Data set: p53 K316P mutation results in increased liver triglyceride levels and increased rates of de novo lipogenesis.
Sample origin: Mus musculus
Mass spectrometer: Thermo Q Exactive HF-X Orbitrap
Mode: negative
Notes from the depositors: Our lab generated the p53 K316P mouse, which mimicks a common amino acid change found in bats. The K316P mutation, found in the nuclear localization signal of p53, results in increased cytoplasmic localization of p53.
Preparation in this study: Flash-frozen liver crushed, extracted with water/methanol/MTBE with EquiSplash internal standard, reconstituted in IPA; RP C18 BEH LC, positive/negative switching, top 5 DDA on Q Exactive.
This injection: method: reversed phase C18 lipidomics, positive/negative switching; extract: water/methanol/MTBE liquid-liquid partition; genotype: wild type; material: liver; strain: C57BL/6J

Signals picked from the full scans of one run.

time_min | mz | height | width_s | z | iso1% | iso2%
12.88 | 268.9854 | 1.3e5 | 26 | - | - | -
12.88 | 471.0267 | 1.2e5 | 15 | - | - | -
12.88 | 417.0164 | 1.1e5 | 25 | - | - | -
12.88 | 392.9971 | 1.1e5 | 22 | - | - | -
12.88 | 326.9883 | 1.1e5 | 25 | - | - | -
12.88 | 833.5155 | 1.0e5 | 16 | - | - | -
12.88 | 669.0523 | 8.8e4 | 10 | - | - | -
12.90 | 828.6519 | 4.2e5 | 7 | 1 | 58 | -
12.90 | 218.7223 | 1.7e5 | 11 | - | - | -
12.90 | 312.9192 | 1.3e5 | 27 | - | - | -
12.90 | 453.0174 | 1.1e5 | 14 | - | - | -
12.93 | 783.5266 | 5.8e5 | 8 | 1 | 47 | 34
12.93 | 773.4970 | 5.7e5 | 11 | - | - | -
12.93 | 834.5297 | 5.5e5 | 46 | 1 | 43 | -
12.93 | 1387.1557 | 3.9e5 | 5 | 1 | 100 | 75
12.93 | 775.4940 | 3.4e5 | 14 | 1 | 55 | -
12.93 | 1801.1204 | 2.8e5 | 29 | - | - | -
12.93 | 1367.9018 | 2.6e5 | 5 | 1 | 107 | -
12.93 | 1417.9145 | 2.5e5 | 15 | - | - | -
12.93 | 862.5461 | 1.9e5 | 10 | - | - | -
12.93 | 405.0166 | 1.8e5 | 34 | - | - | -
12.93 | 852.5750 | 1.7e5 | 16 | - | - | -
12.93 | 335.0133 | 1.6e5 | 18 | - | - | -
12.93 | 280.9849 | 1.6e5 | 23 | - | - | -
12.93 | 427.0013 | 1.5e5 | 23 | - | - | -
12.93 | 370.9946 | 1.5e5 | 34 | - | - | -
12.93 | 204.9890 | 1.5e5 | 37 | - | - | -
12.93 | 257.0042 | 1.3e5 | 38 | - | - | -
12.93 | 511.0196 | 1.3e5 | 10 | - | - | -
12.93 | 524.9979 | 1.2e5 | 23 | - | - | -
12.93 | 281.0026 | 1.2e5 | 18 | - | - | -
12.93 | 451.0392 | 1.2e5 | 12 | - | - | -
12.93 | 470.9890 | 1.1e5 | 29 | - | - | -
12.93 | 294.9818 | 9.4e4 | 11 | - | - | -
12.95 | 870.6392 | 5.9e5 | 5 | 1 | 49 | -
12.95 | 738.6618 | 4.2e5 | 7 | - | - | -
12.95 | 600.6107 | 4.1e5 | 8 | - | - | -
12.95 | 618.6202 | 4.0e5 | 5 | - | - | -
12.95 | 914.7862 | 4.0e5 | 5 | - | - | -
12.95 | 862.5872 | 3.9e5 | 31 | - | - | -
